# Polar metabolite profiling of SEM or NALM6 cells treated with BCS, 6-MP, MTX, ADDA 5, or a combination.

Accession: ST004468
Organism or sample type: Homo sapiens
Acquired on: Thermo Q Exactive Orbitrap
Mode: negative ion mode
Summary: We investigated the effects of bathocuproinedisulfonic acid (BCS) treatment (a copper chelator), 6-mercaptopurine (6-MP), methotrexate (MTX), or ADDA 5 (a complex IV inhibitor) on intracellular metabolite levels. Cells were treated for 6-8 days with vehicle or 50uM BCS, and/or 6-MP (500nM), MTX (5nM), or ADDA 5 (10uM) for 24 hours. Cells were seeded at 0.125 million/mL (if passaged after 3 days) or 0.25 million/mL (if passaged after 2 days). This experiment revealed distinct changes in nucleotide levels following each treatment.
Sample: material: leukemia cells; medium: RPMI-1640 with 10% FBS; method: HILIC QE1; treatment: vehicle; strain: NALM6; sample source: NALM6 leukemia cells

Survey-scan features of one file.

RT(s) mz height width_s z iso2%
504 337.090 1.1e6 4 - -
504 426.938 9.0e5 4 - -
504 263.002 6.9e5 4 - -
504 397.110 6.1e5 5 - -
504 135.057 6.0e5 8 - -
504 144.002 6.0e5 19 - -
504 332.063 5.5e5 5 - -
504 549.058 5.3e5 5 - -
504 333.047 5.3e5 5 - -
504 304.464 5.0e5 5 - -
504 389.033 4.7e5 4 - -
504 394.985 4.6e5 6 - -
504 302.052 4.6e5 5 - -
504 311.062 4.5e5 4 - -
515 101.024 6.8e6 10 - -
515 94.981 6.8e6 10 - -
515 305.052 4.7e6 5 1 -
515 374.042 3.8e6 5 - -
515 327.048 2.8e6 12 1 -
515 244.059 2.5e6 5 - -
515 358.091 2.3e6 5 1 11
515 163.025 2.3e6 8 - -
515 255.063 1.9e6 5 - -
515 259.985 1.3e6 5 - -
515 339.057 1.2e6 5 - -
515 570.997 1.1e6 5 - -
515 365.037 1.1e6 9 - -
515 222.044 9.7e5 4 - -
515 317.033 9.6e5 5 - -
515 291.073 9.5e5 5 - -
515 265.057 9.2e5 5 - -
515 259.046 9.1e5 5 - -
515 234.992 9.0e5 5 - -
515 347.043 8.8e5 4 - -
515 337.042 7.9e5 5 - -
515 534.959 7.9e5 5 - -
515 235.046 7.8e5 5 - -
515 121.041 7.7e5 10 - -
515 159.030 7.6e5 8 - -
515 382.966 7.4e5 5 - -
515 426.938 6.9e5 5 - -
515 361.023 6.4e5 5 - -
515 229.036 6.2e5 5 - -
515 456.025 5.9e5 5 - -
515 322.079 5.9e5 5 - -
515 338.074 5.9e5 5 - -
515 229.047 5.7e5 5 - -
515 461.075 5.7e5 5 - -
515 319.079 5.6e5 5 - -
515 293.052 5.5e5 10 - -
515 472.056 5.2e5 5 - -
515 291.036 5.0e5 5 - -
515 295.068 4.9e5 5 - -
515 363.038 4.8e5 10 - -
515 545.138 4.5e5 5 - -
516 154.999 6.9e6 10 - -
516 111.009 6.9e6 10 - -
516 99.009 5.8e6 8 - -
516 173.009 5.6e6 8 - -
516 105.019 5.0e6 11 - -
516 165.041 4.9e6 8 - -
516 112.988 4.4e6 11 - -
516 247.046 4.2e6 5 - -
516 321.047 4.1e6 5 1 -
516 106.996 3.3e6 8 - -
516 116.007 3.3e6 8 - -
516 323.063 2.7e6 4 - -
516 550.119 2.3e6 8 1 -
516 344.061 2.3e6 5 - -
516 331.072 2.1e6 5 - -
516 88.988 2.0e6 10 - -
516 71.014 1.9e6 8 - -
516 117.019 1.9e6 8 - -
516 89.025 1.9e6 8 - -
516 190.036 1.8e6 8 - -
516 413.067 1.6e6 5 - -
516 83.014 1.6e6 10 - -
516 131.046 1.5e6 11 - -
516 292.068 1.5e6 5 - -
516 409.100 1.4e6 10 1 -
516 335.017 1.2e6 5 - -
516 174.041 1.2e6 10 - -
516 148.033 1.0e6 6 - -
516 349.042 9.9e5 5 - -
516 245.031 9.4e5 5 - -
516 374.085 8.7e5 4 - -
516 133.014 8.2e5 8 - -
516 231.051 8.0e5 4 - -
516 278.999 8.0e5 6 - -
516 505.145 7.6e5 4 1 -
516 258.985 7.5e5 5 - -
516 153.031 7.3e5 6 - -
516 449.106 7.2e5 4 - -
516 276.988 7.0e5 5 - -
516 124.988 6.4e5 8 - -
516 276.072 5.9e5 4 - -
516 350.976 5.6e5 8 - -
516 91.728 5.5e5 5 - -
516 335.062 5.5e5 6 - -
516 392.065 5.4e5 6 - -
516 489.070 5.4e5 5 - -
516 283.265 5.0e5 4 - -
516 275.041 4.9e5 8 - -
516 382.024 4.7e5 6 - -
516 391.089 4.6e5 10 - -
516 393.982 4.5e5 5 - -
518 182.010 6.6e6 10 - -
518 154.015 3.2e6 10 - -
518 197.003 1.3e6 8 - -
518 168.012 7.9e5 8 - -
518 85.004 6.7e5 8 - -
520 257.982 5.4e6 10 - -
520 309.019 4.9e6 3 - -
520 385.063 4.6e6 4 1 7
520 169.992 4.5e6 11 - -
520 123.999 3.1e6 10 - -
520 74.025 2.5e6 6 - -
520 104.035 2.4e6 6 - -
520 573.031 2.3e6 4 1 -
520 229.977 2.3e6 4 - -
520 406.009 2.3e6 4 1 -
520 393.049 2.3e6 4 1 -
520 244.059 2.0e6 4 - -
520 88.004 1.8e6 10 - -
520 320.063 1.6e6 10 - -
520 75.009 1.6e6 10 - -
520 366.067 1.4e6 8 - -
520 255.233 1.0e6 6 1 -
520 390.082 1.0e6 10 - -
520 259.985 9.4e5 4 - -
520 457.057 9.1e5 10 - -
520 170.010 8.3e5 5 - -
520 389.034 8.2e5 4 - -
520 307.989 8.0e5 4 - -
520 262.018 7.2e5 4 - -
520 329.112 7.0e5 4 - -
520 317.033 6.3e5 4 - -
520 168.984 6.1e5 5 - -
520 287.041 5.7e5 4 - -
520 327.034 5.6e5 8 - -
520 332.063 5.0e5 5 - -
520 322.079 4.9e5 5 - -
520 98.025 4.8e5 8 - -
520 251.041 4.8e5 5 - -
520 214.985 4.7e5 5 - -
520 261.062 4.7e5 5 - -
520 405.069 4.6e5 5 - -
520 290.991 4.5e5 5 - -
524 351.058 5.0e6 3 1 -
524 385.063 3.9e6 3 1 -
524 244.059 3.7e6 5 - -
524 192.023 3.0e6 8 - -
524 396.999 2.8e6 3 1 3
524 175.033 2.6e6 8 - -
524 337.042 8.4e5 7 - -
524 339.057 6.3e5 3 - -
524 174.963 5.5e5 8 - -
524 352.014 5.0e5 8 - -
524 353.009 4.6e5 3 1 -
524 148.050 4.6e5 8 - -
528 349.042 5.1e5 3 - -
528 339.058 5.1e5 5 - -
529 142.999 4.3e6 11 - -
529 257.982 3.8e6 10 - -
529 182.059 3.0e6 8 - -
529 106.996 2.5e6 8 - -
529 261.073 2.0e6 8 1 -
529 327.048 1.8e6 8 1 -
529 168.043 1.7e6 6 - -
529 214.049 1.6e6 10 - -
529 323.063 1.5e6 5 - -
529 137.041 1.4e6 11 - -
529 381.982 1.3e6 11 - -
529 118.051 1.3e6 8 - -
529 331.072 1.2e6 5 - -
529 150.044 1.1e6 10 - -
529 136.040 1.1e6 16 - -
529 113.025 1.0e6 11 - -
529 255.233 9.0e5 4 - -
529 88.041 8.5e5 13 - -
529 137.036 8.4e5 6 - -
529 294.084 7.6e5 5 - -
529 335.017 7.4e5 6 - -
529 181.062 7.0e5 10 - -
529 686.123 6.4e5 10 - -
529 300.050 5.7e5 4 - -
529 121.041 5.7e5 11 - -
529 168.028 5.6e5 11 - -
529 172.958 5.0e5 10 - -
529 139.023 5.0e5 11 - -
529 125.025 4.8e5 11 - -
529 145.062 4.8e5 13 - -
529 310.023 4.6e5 6 - -
529 225.052 4.6e5 5 - -
531 175.034 1.1e6 10 - -
531 123.057 5.6e5 24 - -
532 199.983 2.5e6 27 - -
534 75.009 7.1e6 6 - -
534 307.065 3.2e6 9 - -
534 73.017 2.3e6 8 - -
534 88.004 1.7e6 24 - -
534 320.063 1.3e6 10 - -
534 251.024 1.2e6 5 - -
534 273.073 5.1e5 4 1 -
535 506.059 5.6e6 9 1 -
535 558.066 4.9e5 9 1 -
535 525.038 4.5e5 12 1 -
536 144.007 1.4e6 8 - -
539 259.057 5.6e5 8 - -
540 171.007 4.5e6 10 - -
540 123.999 3.8e6 16 1 -
540 381.982 3.2e6 4 - -
540 277.057 2.7e6 7 - -
540 155.993 2.2e6 13 - -
540 375.038 2.0e6 8 - -
540 112.988 2.0e6 11 - -
540 302.052 1.4e6 7 1 -
540 309.019 1.4e6 8 - -
540 137.041 1.2e6 10 - -
540 244.059 9.8e5 3 - -
540 323.062 8.8e5 11 - -
540 133.034 8.0e5 10 - -
540 193.062 7.6e5 13 - -
540 118.051 7.0e5 8 - -
540 167.005 6.6e5 16 - -
540 124.040 6.3e5 16 - -
540 563.950 6.2e5 8 - -
540 273.073 6.1e5 8 - -
540 88.040 6.0e5 10 - -
540 136.033 5.9e5 16 - -
540 225.052 5.8e5 6 - -
540 76.970 5.7e5 8 - -
540 125.024 5.7e5 16 - -
540 142.051 5.6e5 11 - -
540 251.024 5.6e5 8 - -
540 169.014 5.6e5 18 - -
540 247.094 5.5e5 12 - -
540 276.988 5.2e5 3 - -
540 290.991 5.2e5 6 - -
540 508.054 5.1e5 17 1 -
540 200.986 4.8e5 13 - -
540 341.045 4.6e5 13 - -
542 105.019 4.7e6 8 - -
542 136.040 1.8e6 19 - -
542 182.059 1.6e6 16 - -
542 213.002 9.2e5 11 - -
542 261.073 7.7e5 8 1 -
542 179.046 7.0e5 10 - -
542 196.062 6.9e5 26 - -
542 151.051 6.7e5 16 - -
542 199.025 6.2e5 16 - -
542 123.009 5.7e5 16 - -
542 121.041 5.3e5 11 - -
542 83.025 5.2e5 23 - -
542 283.265 4.8e5 8 - -
542 145.062 4.5e5 11 - -
543 291.084 1.2e6 12 1 -
544 89.025 4.9e6 11 - -
544 96.970 2.8e6 11 - -
544 341.955 2.5e6 3 - -
544 165.060 2.3e6 16 1 -
544 161.009 1.2e6 16 - -
544 118.999 9.8e5 10 - -
544 76.012 8.8e5 10 - -
544 337.042 8.5e5 3 - -
544 319.031 8.4e5 10 1 -
544 141.019 8.3e5 18 - -
544 212.057 8.0e5 11 - -
544 116.983 7.5e5 8 - -
544 267.073 6.6e5 3 - -
544 175.017 6.6e5 11 - -
544 335.044 5.4e5 3 - -
544 397.964 5.2e5 7 - -
544 350.976 5.1e5 6 - -
544 374.086 5.1e5 9 1 -
544 191.011 5.0e5 11 - -
544 137.025 4.5e5 19 - -
545 99.009 5.1e6 14 - -
545 142.999 3.1e6 16 - -
545 154.015 2.8e6 27 - -
545 88.988 2.1e6 19 - -
545 126.020 2.1e6 19 - -
545 114.020 1.0e6 16 - -
545 144.030 1.0e6 11 - -
545 110.991 7.6e5 16 - -
545 134.047 6.3e5 39 - -
545 152.035 6.0e5 39 - -
545 162.041 5.5e5 16 - -
545 153.031 5.5e5 29 - -
545 200.998 5.1e5 19 - -
545 168.984 5.1e5 16 - -
547 306.986 6.5e6 8 1 9
547 106.996 4.0e6 16 - -
547 110.025 3.5e6 21 - -
547 274.057 2.4e6 8 - -
547 413.067 2.4e6 3 - -
547 275.041 2.3e6 3 1 -
547 248.969 2.0e6 8 - -
547 140.965 2.0e6 16 - -
547 458.041 1.7e6 3 1 -
547 335.017 1.7e6 3 - -
547 320.063 1.6e6 16 1 -
547 249.062 1.6e6 3 1 -
547 160.041 1.4e6 19 - -
547 305.052 1.4e6 3 - -
547 365.084 1.3e6 8 - -
547 122.025 1.2e6 19 - -
547 531.987 1.2e6 3 1 -
547 409.099 9.7e5 13 - -
547 189.052 9.6e5 16 - -
547 248.078 9.3e5 8 - -
547 137.036 9.1e5 16 - -
547 321.047 8.8e5 10 - -
547 457.057 8.1e5 13 - -
547 335.063 7.7e5 3 - -
547 363.038 7.2e5 5 - -
547 276.073 6.9e5 3 - -
547 336.106 6.7e5 11 - -
547 337.089 6.4e5 5 - -
547 258.985 6.0e5 14 - -
547 135.057 5.4e5 19 - -
547 534.959 5.1e5 3 - -
547 335.043 5.0e5 3 - -
547 393.049 5.0e5 3 - -
547 167.989 5.0e5 21 - -
547 217.036 4.9e5 16 - -
547 153.019 4.9e5 16 - -
547 271.105 4.8e5 3 - -
547 198.005 4.7e5 19 - -
547 382.985 4.4e5 3 - -
552 390.037 5.7e6 3 - -
552 426.023 5.4e6 3 1 4
552 257.982 4.8e6 14 - -
552 396.961 2.8e6 3 - -
552 119.035 2.5e6 16 - -
552 385.063 2.1e6 5 1 2
552 425.004 2.0e6 4 1 -
552 339.058 1.4e6 3 1 -
552 402.061 1.4e6 3 - -
552 366.971 1.3e6 3 - -
552 318.095 1.2e6 3 1 -
552 313.045 1.1e6 5 - -
552 259.985 1.0e6 3 - -
552 138.986 1.0e6 18 - -
552 393.038 9.3e5 3 1 -
552 265.057 9.0e5 3 - -
552 364.991 8.6e5 5 1 -
552 407.028 8.3e5 3 - -
552 382.081 7.6e5 3 1 -
552 98.025 7.4e5 6 - -
552 382.966 7.3e5 3 - -
552 364.070 7.2e5 14 - -
552 426.955 7.1e5 3 - -
552 152.981 7.1e5 11 - -
552 465.089 6.7e5 3 - -
552 365.054 6.7e5 3 - -
552 425.039 6.5e5 3 - -
552 586.993 5.8e5 3 1 -
552 230.067 5.7e5 3 - -
552 186.038 5.3e5 16 - -
552 72.993 5.2e5 6 - -
552 259.978 5.1e5 5 - -
552 350.976 5.1e5 3 - -
552 245.972 5.1e5 5 - -
552 212.075 5.1e5 31 - -
552 247.046 5.0e5 3 - -
552 293.176 4.9e5 14 - -
552 100.012 4.9e5 5 - -
557 277.944 5.5e6 3 1 -
557 390.037 5.3e6 3 - -
557 302.534 4.2e6 3 2 -
557 257.982 4.0e6 3 - -
557 426.058 3.6e6 3 - -
557 367.052 3.5e6 3 - -
557 385.063 2.0e6 3 - -
557 423.040 1.8e6 4 1 34
557 341.073 1.2e6 4 - -
557 302.052 1.1e6 4 - -
557 405.030 1.1e6 3 - -
557 443.014 1.1e6 3 - -
557 275.041 1.1e6 3 - -
557 274.057 1.1e6 4 1 -
557 249.062 8.9e5 4 - -
557 343.029 8.9e5 3 - -
557 294.083 8.9e5 3 - -
557 281.028 8.4e5 4 1 -
557 313.045 7.8e5 4 - -
557 291.084 7.7e5 3 - -
557 566.114 7.5e5 4 - -
557 407.028 7.3e5 4 - -
557 599.021 7.2e5 5 1 -
557 441.051 7.0e5 3 - -
557 584.125 6.5e5 4 - -
557 321.047 6.4e5 4 - -
557 368.009 6.3e5 4 - -
557 361.018 6.2e5 4 - -
557 361.040 6.0e5 4 1 -
557 365.054 5.9e5 4 - -
557 341.975 5.8e5 4 - -
557 337.042 5.6e5 5 - -
